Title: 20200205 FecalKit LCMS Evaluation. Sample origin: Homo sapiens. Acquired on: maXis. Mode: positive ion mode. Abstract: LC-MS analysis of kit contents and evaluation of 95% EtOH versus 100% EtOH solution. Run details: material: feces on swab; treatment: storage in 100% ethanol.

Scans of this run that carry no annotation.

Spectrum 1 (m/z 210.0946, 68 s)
114.0373=10, 118.9892=12, 123.0139=8, 134.0345=8, 137.0238=10, 138.1054=22, 144.9946=9, 151.1020=9, 159.0119=9, 166.0615=14, 168.0797=8, 173.1118=8, 174.0739=10, 182.0415=8, 182.0646=9, 185.0872=8, 204.9520=8, 210.0963=100

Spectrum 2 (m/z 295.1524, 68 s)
84.0137=10, 86.0659=100, 87.0670=15, 120.0518=11, 121.0561=12, 127.0404=9, 136.0381=19, 151.0643=14, 177.0800=10, 182.0615=20, 182.1111=11, 231.0975=14, 262.0641=10, 276.1009=9, 278.1138=9, 279.1269=12, 293.1454=14, 295.1515=51

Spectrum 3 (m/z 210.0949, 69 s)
111.0638=6, 116.9533=6, 126.9833=13, 140.0837=12, 142.9528=7, 145.0113=8, 154.0700=9, 164.0842=7, 165.0744=6, 166.0164=6, 168.0844=10, 181.0845=6, 181.9223=6, 192.0857=7, 193.0811=9, 195.0919=6, 208.0242=6, 210.0949=100

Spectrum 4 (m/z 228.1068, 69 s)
84.0506=4, 86.0658=47, 101.0334=6, 116.0439=100, 117.0492=7, 124.0489=5, 128.0422=7, 138.0686=5, 140.0839=7, 164.0843=5, 168.0802=18, 182.1008=7, 192.0823=7, 210.0945=70, 211.0986=12, 228.1046=34

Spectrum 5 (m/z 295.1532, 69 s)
86.0650=100, 114.0408=7, 120.0539=15, 123.0611=8, 135.0703=9, 136.0411=19, 149.0804=7, 166.0662=17, 167.0667=9, 179.0542=8, 182.1064=11, 192.1203=7, 210.0462=7, 254.8923=12, 274.1076=7, 276.9317=6, 277.1055=20, 295.1559=60

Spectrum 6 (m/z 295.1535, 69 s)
83.0177=9, 86.0657=87, 102.0276=6, 120.0571=10, 121.0602=7, 165.0328=6, 182.0584=25, 182.1111=15, 200.9700=7, 208.0134=8, 230.9256=7, 231.0988=7, 234.0664=6, 261.9468=6, 275.1336=9, 293.1305=10, 293.1689=7, 295.1534=100

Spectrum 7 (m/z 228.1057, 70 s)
86.0661=52, 101.0295=10, 110.0344=4, 116.0437=100, 117.0482=5, 128.0439=16, 130.0240=4, 164.0867=6, 168.0436=5, 168.0850=8, 182.0949=7, 192.0836=5, 210.0657=5, 210.0966=61, 211.0728=4, 211.0975=6, 228.1076=36

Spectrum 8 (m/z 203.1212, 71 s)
86.0670=26, 108.0156=8, 109.0516=10, 124.0485=8, 124.9423=8, 129.0403=9, 132.0770=66, 157.1137=55, 160.0332=8, 164.0696=10, 166.9781=8, 179.9778=9, 183.9863=8, 185.0005=9, 188.0511=23, 192.0168=9, 200.0375=10, 203.1221=100

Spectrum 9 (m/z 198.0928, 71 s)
84.0490=9, 91.0225=7, 123.9937=7, 134.9206=7, 136.0857=7, 138.0670=8, 156.9402=9, 157.9754=7, 161.9390=9, 172.0447=8, 174.0725=10, 174.9476=7, 175.0934=14, 176.9604=7, 180.0945=16, 181.0118=8, 192.9637=7, 198.0959=100

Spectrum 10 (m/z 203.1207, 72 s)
86.0650=30, 99.9878=6, 112.9679=7, 121.9215=6, 129.1468=10, 130.0543=8, 132.0771=100, 138.0360=9, 143.0083=8, 146.0350=14, 147.0943=7, 157.1130=33, 158.9761=6, 163.9151=9, 172.0252=7, 180.1210=7, 185.0247=7, 203.1220=49

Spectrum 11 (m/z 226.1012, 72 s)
84.9318=27, 126.0297=100, 127.9951=38, 128.0417=23, 130.9788=26, 135.0719=24, 138.9859=24, 140.0560=40, 163.0531=31, 165.0551=23, 173.0780=24, 178.9156=23, 186.9384=31, 190.0790=36, 207.0931=42, 208.0421=24, 208.0931=93, 210.0918=63

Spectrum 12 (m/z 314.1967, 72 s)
99.9572=15, 110.0446=26, 123.0480=11, 130.0300=13, 147.9721=11, 156.0536=24, 175.0672=12, 189.0641=16, 205.0457=12, 215.0997=14, 222.0897=15, 226.1250=13, 239.0586=12, 255.0622=13, 267.1326=12, 273.9584=12, 295.0782=16, 314.1948=100

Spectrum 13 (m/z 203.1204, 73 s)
86.0660=47, 87.0091=7, 87.0696=6, 94.9432=11, 112.9573=6, 119.9727=6, 131.0233=8, 132.0767=100, 142.9465=9, 146.0431=8, 148.9896=9, 157.1090=40, 158.0264=8, 161.0833=8, 173.0640=8, 179.0303=6, 185.1120=6, 203.1222=86

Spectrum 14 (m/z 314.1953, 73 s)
109.0117=10, 116.0419=11, 127.0682=11, 135.0806=10, 156.0537=17, 175.0701=15, 188.1072=11, 229.1365=16, 236.1312=11, 242.1054=11, 254.0896=25, 270.1071=11, 276.1035=11, 296.1090=18, 311.9977=13, 312.1203=13, 312.1535=13, 314.1952=100

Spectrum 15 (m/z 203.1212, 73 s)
84.0488=5, 86.0664=19, 129.1146=4, 132.0764=100, 157.1129=15, 181.0441=4, 194.0927=7, 203.1218=51

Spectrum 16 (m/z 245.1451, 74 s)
75.0232=8, 114.0388=68, 126.9765=8, 129.0769=11, 130.0663=8, 144.0789=15, 158.9575=13, 163.0657=9, 173.0638=8, 200.1436=13, 202.0496=10, 204.9817=19, 223.0390=8, 225.0567=17, 226.0894=18, 236.0520=9, 236.0880=10, 245.1468=100

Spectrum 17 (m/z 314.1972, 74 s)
86.0659=10, 109.0505=11, 110.0427=41, 116.0420=18, 133.0530=11, 140.0068=10, 156.0513=26, 185.0736=12, 195.0824=10, 195.9828=12, 213.1402=16, 217.0678=10, 220.0734=11, 233.1451=12, 253.0845=31, 254.0882=18, 270.0680=13, 314.1960=100

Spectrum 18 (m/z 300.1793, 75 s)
125.0846=13, 128.9109=11, 129.0769=13, 141.0758=16, 152.0255=19, 169.0768=26, 169.9945=12, 194.0434=15, 202.0629=27, 227.1941=12, 229.1400=100, 255.0424=12, 257.1218=13, 269.1409=12, 283.1680=13, 298.1099=14, 298.1592=20, 300.1764=52

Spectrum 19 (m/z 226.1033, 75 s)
82.0336=15, 84.0217=13, 126.0295=51, 130.0775=18, 140.0635=13, 150.9856=19, 161.0336=12, 161.9483=13, 166.0597=18, 168.0685=18, 178.9599=16, 186.9397=18, 193.0795=14, 196.0383=17, 201.9977=18, 204.9512=13, 208.0875=100, 209.0897=18

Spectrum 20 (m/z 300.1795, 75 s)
84.0500=12, 87.0141=14, 125.0711=11, 128.0847=11, 169.0758=29, 184.0789=13, 219.0716=12, 224.9991=27, 229.1410=89, 230.1423=19, 244.0830=13, 254.0294=14, 264.1212=13, 281.1362=21, 283.1182=21, 296.9884=11, 298.1334=20, 300.1782=100

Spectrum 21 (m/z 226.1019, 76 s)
90.9448=25, 118.9205=17, 121.9286=18, 123.0537=16, 126.0271=48, 137.0151=18, 144.0186=16, 161.9878=15, 180.1028=30, 183.0423=14, 189.0599=20, 191.0871=17, 192.9269=16, 201.9865=18, 208.0917=100, 209.0972=16, 210.0545=29, 210.0979=14

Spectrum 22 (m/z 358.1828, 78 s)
86.0667=77, 132.0771=100, 136.9987=40, 151.0133=26, 181.0807=35, 199.0874=35, 203.0946=32, 209.0764=82, 210.0779=38, 229.1404=30, 239.9026=28, 242.0319=37, 297.1761=27, 298.0238=26, 327.9078=26, 340.1736=54, 356.1374=60, 358.1850=68

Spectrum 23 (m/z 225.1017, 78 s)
101.0317=26, 111.0151=15, 126.0302=69, 131.0225=15, 134.0739=13, 136.0062=17, 139.9632=14, 140.0788=16, 151.0559=22, 159.9430=15, 176.9665=15, 189.0886=18, 193.0269=19, 193.0793=20, 200.9807=16, 201.0464=14, 220.9499=18, 225.1053=100

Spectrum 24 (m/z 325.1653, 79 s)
83.0177=9, 84.0483=7, 125.0430=6, 128.0184=6, 155.0156=8, 156.0436=6, 159.0698=7, 164.0511=9, 181.0781=8, 207.0461=7, 221.0921=6, 225.1054=56, 226.1155=6, 227.0583=7, 264.0378=8, 288.0786=7, 323.1606=14, 325.1662=100

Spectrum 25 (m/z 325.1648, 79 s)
112.0616=9, 114.0303=8, 120.0541=9, 128.0448=9, 163.0396=11, 164.0484=15, 192.0563=11, 211.1288=15, 213.1099=12, 214.1075=11, 225.1038=17, 266.0934=8, 274.0533=10, 279.0325=8, 308.1433=11, 323.0969=9, 323.1525=20, 325.1633=100

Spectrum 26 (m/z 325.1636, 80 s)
81.0014=10, 101.0300=19, 116.0441=11, 140.0466=10, 143.0951=10, 146.0493=11, 166.0696=10, 183.0989=8, 207.0480=8, 207.0933=12, 211.1267=13, 225.1058=24, 226.1126=8, 233.9605=10, 274.0761=13, 288.0780=8, 323.1391=16, 325.1624=100

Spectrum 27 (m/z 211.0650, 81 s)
84.9288=7, 96.0195=11, 105.0237=4, 112.0854=4, 122.0363=7, 125.9595=9, 139.0139=7, 143.9717=9, 148.9186=5, 151.0180=4, 151.0519=5, 171.0258=5, 177.0903=4, 186.9421=9, 196.0371=9, 200.0288=4, 208.0405=4, 211.0658=100

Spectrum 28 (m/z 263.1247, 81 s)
84.0499=21, 86.0661=53, 98.9730=15, 144.0222=12, 147.0180=13, 152.0455=13, 155.0422=13, 171.0639=14, 187.1227=30, 203.0424=13, 207.0201=16, 231.9184=13, 234.0885=16, 237.8658=11, 238.0840=23, 245.0770=11, 247.0128=16, 263.1245=100

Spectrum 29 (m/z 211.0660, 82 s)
81.0036=6, 96.0171=16, 110.0669=7, 118.9801=5, 125.9604=7, 139.0107=9, 143.9715=9, 154.0373=10, 155.0256=8, 166.0385=5, 167.0686=5, 170.9468=8, 183.0657=7, 184.1300=5, 188.9528=6, 189.0307=6, 196.0435=10, 211.0664=100

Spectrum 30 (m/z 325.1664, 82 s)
112.0574=5, 125.0428=13, 130.0823=6, 213.0579=5, 213.1073=12, 222.1436=5, 224.0563=8, 225.1056=35, 226.0214=5, 234.1601=5, 242.0960=5, 258.0982=6, 273.0829=6, 279.1081=5, 286.0387=5, 294.0612=5, 302.0444=6, 325.1664=100

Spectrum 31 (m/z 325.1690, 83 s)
91.0269=10, 125.0445=39, 136.0486=12, 145.0205=9, 155.0623=10, 213.1034=9, 225.1075=44, 225.1670=9, 232.0906=12, 237.9947=9, 244.0695=11, 266.1424=9, 268.8393=11, 280.1587=10, 301.0456=10, 323.1401=13, 323.2053=11, 325.1653=100

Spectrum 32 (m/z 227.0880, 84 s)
84.9316=11, 116.0451=28, 126.0290=53, 136.0158=14, 138.0254=10, 144.9717=10, 152.0119=11, 155.0162=12, 181.0764=11, 181.1253=18, 183.0897=13, 185.0340=12, 186.9417=13, 209.0667=19, 210.0578=60, 211.0562=11, 217.1094=10, 227.0883=100

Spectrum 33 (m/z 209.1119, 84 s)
84.9268=14, 96.0141=9, 101.0261=9, 109.0510=10, 114.8918=9, 120.0551=9, 122.0335=9, 140.9376=9, 144.9919=11, 147.0688=28, 154.0334=14, 163.0641=9, 166.0646=8, 186.9452=9, 191.0989=8, 201.0011=9, 204.9555=8, 209.1122=100

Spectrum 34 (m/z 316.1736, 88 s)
114.0381=25, 152.0297=14, 185.0777=25, 197.1102=17, 201.0379=15, 208.1008=15, 215.1241=33, 216.1217=16, 229.1406=40, 230.0607=15, 230.0942=17, 275.9492=15, 284.1131=18, 297.1319=15, 298.0936=18, 307.0341=18, 314.1955=39, 316.1757=100

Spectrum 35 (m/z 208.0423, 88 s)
105.9888=5, 112.0615=5, 116.0248=5, 125.9567=4, 130.9721=5, 134.0390=7, 144.0228=9, 148.0822=7, 149.0891=4, 151.0503=6, 162.0332=98, 163.0195=6, 163.0414=12, 166.0206=6, 184.1002=6, 186.0714=5, 188.0864=5, 208.0430=100

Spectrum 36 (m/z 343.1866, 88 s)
112.0494=13, 133.0817=12, 138.0143=13, 148.0406=13, 181.1051=12, 196.9681=14, 212.0811=29, 229.1426=30, 248.0821=14, 267.1186=18, 275.1992=18, 281.2161=15, 285.1375=21, 308.1465=23, 309.1358=54, 310.0388=15, 326.1589=26, 343.1878=100

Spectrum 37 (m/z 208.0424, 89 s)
134.0372=5, 144.0200=13, 162.0330=100, 163.0350=7, 208.0424=76

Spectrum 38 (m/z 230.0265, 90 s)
122.0079=5, 123.0139=6, 131.0455=7, 139.0227=7, 147.0436=7, 160.0307=7, 163.0185=6, 175.0214=9, 176.9901=6, 183.0705=5, 185.0080=9, 186.0674=5, 203.0321=5, 207.0042=7, 208.0237=6, 209.0824=8, 228.0318=7, 230.0271=100

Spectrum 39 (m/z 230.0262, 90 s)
100.0469=4, 112.9614=5, 114.0369=4, 116.0432=8, 117.0381=5, 131.0346=6, 166.1009=4, 173.9281=5, 183.0352=5, 185.0676=7, 186.0737=5, 187.0802=8, 188.0526=9, 197.0180=5, 197.0746=5, 203.0099=7, 212.0195=6, 230.0260=100

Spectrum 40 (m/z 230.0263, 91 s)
82.9711=3, 86.0631=4, 90.0247=2, 102.1374=3, 114.0380=3, 116.0461=7, 121.0566=3, 130.0621=3, 131.0480=3, 137.0356=3, 141.0577=2, 193.1334=2, 194.0006=3, 204.0807=3, 207.9900=4, 211.0854=3, 218.0925=3, 230.0276=100

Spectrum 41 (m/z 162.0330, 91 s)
87.0139=7, 105.0306=7, 109.0365=7, 116.0221=13, 117.0386=4, 120.0059=6, 132.9522=6, 133.9358=6, 134.0349=19, 134.9175=8, 139.0043=11, 144.0174=23, 149.0210=6, 158.9568=9, 162.0345=100

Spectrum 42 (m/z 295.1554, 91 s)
86.0655=10, 119.0194=8, 120.0529=10, 130.9780=6, 132.0748=13, 136.0512=100, 166.0668=7, 177.0546=5, 179.0767=6, 180.0287=5, 197.1110=6, 211.0876=12, 276.0886=5, 276.8070=6, 277.1413=7, 278.1257=7, 284.0608=5, 295.1534=31

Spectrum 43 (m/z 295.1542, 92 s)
86.0644=11, 119.0235=6, 120.0545=11, 121.0414=7, 132.0802=6, 136.0513=100, 137.0555=12, 149.0713=5, 166.0413=9, 233.0905=5, 249.1449=7, 250.1404=5, 253.0035=5, 272.1147=9, 279.0804=8, 279.1293=6, 293.1508=9, 295.1555=40

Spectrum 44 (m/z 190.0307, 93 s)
102.0345=11, 105.9357=9, 112.0556=13, 116.0207=25, 130.9187=13, 130.9755=17, 136.9095=15, 144.0191=24, 145.9414=11, 147.9654=14, 148.9566=7, 149.0211=7, 162.0334=100, 162.9846=8, 164.0502=19, 165.0518=11, 172.0194=7, 188.1582=22

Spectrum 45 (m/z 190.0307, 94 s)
102.0357=5, 112.9640=5, 116.0205=10, 130.9783=7, 136.9106=5, 144.0209=16, 145.0166=5, 148.0134=7, 149.9315=5, 162.0331=100, 162.9798=5, 163.0347=11, 164.0441=12, 167.0033=7, 167.9599=5, 169.0457=6, 177.1113=7, 179.0169=14

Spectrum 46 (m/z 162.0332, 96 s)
116.0233=10, 117.0265=1, 134.0356=5, 135.0386=1, 144.0206=16, 145.0229=1, 148.0112=1, 162.0330=100

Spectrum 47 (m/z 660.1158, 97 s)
162.0333=10, 183.9922=5, 190.0332=5, 199.9866=5, 201.9980=26, 208.0409=9, 245.9926=58, 246.9995=5, 264.0041=36, 265.0055=4, 282.0139=15, 453.0546=100, 453.5544=4, 454.0608=22, 471.0650=19, 491.0013=5

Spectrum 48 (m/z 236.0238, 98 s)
90.9498=8, 116.0202=10, 157.1223=7, 162.0332=100, 171.9848=6, 180.0542=7, 183.9879=9, 190.0289=17, 193.9700=7, 199.9830=6, 201.9986=26, 208.0420=7, 217.0813=7, 217.9945=9, 219.9551=10, 220.0076=11, 225.9964=11, 236.0229=54

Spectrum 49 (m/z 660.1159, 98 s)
162.0313=9, 174.0012=7, 201.9991=18, 208.0452=13, 217.9961=5, 245.9925=53, 246.9923=9, 264.0026=24, 265.0059=6, 282.0191=11, 283.0199=5, 291.0124=4, 453.0553=100, 454.0650=24, 455.0517=6, 471.0651=12

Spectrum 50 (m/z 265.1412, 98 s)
120.0548=100, 121.0583=13, 219.1303=8, 245.9929=5, 265.1408=44

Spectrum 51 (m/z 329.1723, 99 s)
134.0361=10, 162.0335=99, 163.0358=9, 170.9771=9, 173.9995=14, 183.9908=11, 184.0769=12, 190.0264=13, 199.0876=9, 201.9989=27, 208.0444=20, 212.0642=9, 223.1026=9, 245.9871=27, 264.0027=18, 282.0173=40, 327.2094=8, 329.1708=100

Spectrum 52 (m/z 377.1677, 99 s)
127.0182=5, 136.0509=8, 137.0327=6, 156.0420=5, 173.0729=7, 190.0321=6, 191.0529=5, 201.0960=10, 228.0734=8, 246.0905=5, 262.1377=5, 300.0782=6, 307.1244=6, 312.0915=6, 312.1769=5, 371.1859=7, 375.1415=5, 377.1709=100

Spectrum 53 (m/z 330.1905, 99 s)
86.0630=17, 96.0166=17, 129.0767=44, 162.0364=19, 172.9882=23, 174.0038=32, 195.0690=23, 199.9862=16, 214.1319=16, 220.0100=30, 229.1122=19, 229.1370=60, 245.9906=31, 264.0044=26, 284.1216=20, 308.1008=18, 328.1729=31, 330.1866=100

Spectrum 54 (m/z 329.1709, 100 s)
84.0506=8, 162.0357=5, 169.9549=5, 171.9872=6, 181.1146=8, 183.0930=7, 187.1215=11, 201.1004=6, 212.1107=10, 229.1366=19, 264.0073=11, 271.1378=5, 271.9918=6, 272.0309=6, 286.0191=5, 307.0561=5, 327.1799=11, 329.1716=100

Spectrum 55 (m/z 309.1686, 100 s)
84.0521=23, 130.0524=9, 138.1115=11, 166.0638=13, 174.0704=9, 181.0674=9, 191.0951=14, 208.0849=11, 209.1100=22, 214.0356=9, 228.0354=11, 245.0853=9, 249.1022=9, 274.0738=10, 285.1209=10, 290.0877=12, 291.0783=10, 309.1698=100

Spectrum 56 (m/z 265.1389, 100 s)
84.0497=4, 120.0546=100, 121.0576=15, 130.0244=6

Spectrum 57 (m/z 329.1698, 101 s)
113.1115=5, 129.0308=5, 136.0556=5, 171.0946=5, 176.1082=5, 182.0762=7, 193.0630=6, 198.0984=5, 202.1036=5, 217.9969=7, 219.0454=8, 229.1407=7, 251.1049=6, 268.0740=5, 309.8237=5, 327.1436=7, 327.1712=9, 329.1714=100

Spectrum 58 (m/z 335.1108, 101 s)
129.0778=11, 135.0573=10, 136.0174=9, 136.0845=11, 162.0284=9, 170.0657=13, 177.0388=15, 244.0498=15, 244.1267=11, 260.0563=10, 264.0035=14, 273.0365=12, 282.0648=14, 287.1272=11, 300.1167=11, 328.7939=10, 333.1073=23, 335.1125=100

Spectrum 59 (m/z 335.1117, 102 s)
86.0654=44, 120.0559=34, 146.0340=16, 172.1000=18, 218.0217=17, 218.1240=16, 224.0754=16, 226.0306=17, 245.0269=16, 245.1119=18, 258.9349=15, 275.0869=17, 289.1583=17, 323.0636=16, 326.1297=17, 333.1095=16, 333.1342=21, 335.1117=100

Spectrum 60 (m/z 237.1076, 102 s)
86.0667=13, 102.9835=15, 107.0455=13, 118.0048=19, 120.0543=67, 121.0584=20, 121.9990=13, 126.0271=15, 129.0773=12, 134.0354=12, 147.9743=12, 152.0497=39, 166.0661=100, 194.9132=14, 194.9953=13, 209.0732=11, 211.1158=12, 237.1098=44

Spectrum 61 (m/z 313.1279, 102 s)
162.0687=22, 180.0811=11, 192.0824=21, 208.0787=27, 218.0649=14, 229.1084=12, 235.0956=23, 236.0767=100, 237.0786=13, 250.0933=21, 253.1037=35, 260.0764=33, 277.1028=12, 278.0901=70, 279.0942=14, 295.1232=11, 296.1029=16, 313.1285=18

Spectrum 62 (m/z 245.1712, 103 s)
86.0654=100, 87.0678=9, 99.0169=6, 99.0498=8, 131.0237=6, 145.0775=6, 155.0690=6, 156.0480=6, 158.0934=7, 173.0308=6, 201.0135=9, 203.0127=7, 214.0711=29, 217.1168=14, 222.0535=8, 223.0001=6, 229.0927=12, 245.1697=79

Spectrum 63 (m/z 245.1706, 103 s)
84.0481=5, 86.0657=100, 87.0659=7, 129.0761=6, 132.0774=8, 198.0974=6, 199.1560=4, 229.0953=5, 245.1700=39

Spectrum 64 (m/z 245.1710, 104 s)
86.0661=100, 87.0705=7, 129.0739=6, 131.0251=5, 132.0763=9, 199.1613=8, 209.9909=6, 214.0689=9, 235.0373=5, 245.1719=60

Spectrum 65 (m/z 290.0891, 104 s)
86.0673=7, 108.0199=5, 114.0309=8, 123.0202=6, 136.0518=12, 165.0380=6, 172.0604=6, 185.0472=5, 200.0541=11, 202.0671=8, 214.0578=5, 229.0784=9, 230.0629=21, 231.0444=9, 272.0760=20, 288.1161=6, 288.1490=5, 290.0908=100

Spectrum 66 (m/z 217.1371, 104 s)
75.0211=6, 86.0657=100, 87.0706=12, 126.0673=12, 129.0822=10, 136.9166=7, 137.0073=8, 144.0544=8, 164.0246=8, 165.0019=7, 172.0374=7, 173.0588=8, 177.0481=6, 194.0386=13, 195.0769=7, 206.0631=13, 207.1072=6, 217.1354=31

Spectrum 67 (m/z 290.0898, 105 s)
108.0183=18, 127.0129=5, 129.0776=9, 136.0492=13, 157.0402=8, 172.1023=5, 179.0553=5, 199.1893=8, 200.0561=7, 223.1205=6, 225.0404=5, 230.0648=15, 272.0827=23, 273.0715=11, 277.0799=6, 288.1139=5, 288.1489=5, 290.0897=100

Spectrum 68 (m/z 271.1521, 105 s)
84.0513=6, 116.0434=3, 126.0653=6, 128.0322=3, 133.0649=5, 136.0545=3, 138.0697=3, 154.0650=5, 155.0605=6, 171.0897=4, 185.1193=3, 197.0719=4, 208.0755=4, 216.0890=3, 240.1153=3, 248.0438=4, 262.1286=4, 271.1530=100

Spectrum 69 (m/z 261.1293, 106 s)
85.0336=5, 87.0103=4, 100.0476=100, 101.0298=12, 118.0611=17, 135.0525=4, 164.0966=5, 174.0241=6, 177.0219=5, 196.9917=5, 201.0428=4, 203.0719=5, 218.0852=8, 221.0611=6, 229.1033=5, 243.1246=6, 252.1290=5, 261.1329=47

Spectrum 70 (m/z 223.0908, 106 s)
84.0490=9, 91.0279=7, 119.0416=7, 123.0251=15, 141.9359=9, 150.0705=10, 164.0877=7, 170.0208=7, 182.9490=8, 184.0590=7, 189.0330=7, 191.0168=10, 204.9168=6, 207.1237=7, 210.0290=9, 211.0234=7, 218.9949=7, 223.0899=100

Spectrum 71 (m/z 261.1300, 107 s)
83.0175=6, 100.0470=100, 101.0306=22, 118.0610=55, 119.0637=7, 120.0564=7, 132.0545=5, 133.0439=4, 136.0486=6, 143.0639=5, 188.0505=9, 190.0031=5, 200.0526=6, 224.0811=5, 245.0835=6, 251.1297=5, 261.1297=39

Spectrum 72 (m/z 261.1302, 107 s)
82.0330=5, 100.0466=100, 101.0304=16, 101.0502=10, 110.0441=4, 118.0612=47, 120.0564=5, 163.0643=5, 188.0514=7, 214.0733=5, 217.0797=6, 228.0302=6, 237.0492=4, 243.1178=7, 244.0501=5, 261.1324=37

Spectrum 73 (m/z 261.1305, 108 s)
84.0494=7, 100.0466=100, 101.0306=27, 101.0500=10, 104.0228=19, 118.0591=52, 121.0625=8, 121.0759=7, 147.0888=8, 148.0849=6, 152.0480=10, 160.0522=10, 164.0491=11, 166.9800=7, 198.9393=7, 201.9964=7, 259.0920=7, 261.1316=77

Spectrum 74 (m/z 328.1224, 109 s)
110.9997=5, 126.1055=5, 127.0172=9, 133.0388=7, 142.0410=6, 166.9829=7, 184.1132=5, 211.0994=8, 225.1068=6, 229.1328=8, 250.0936=9, 272.1070=5, 283.1524=7, 289.1583=6, 309.1034=6, 310.1589=13, 326.1560=13, 328.1228=100
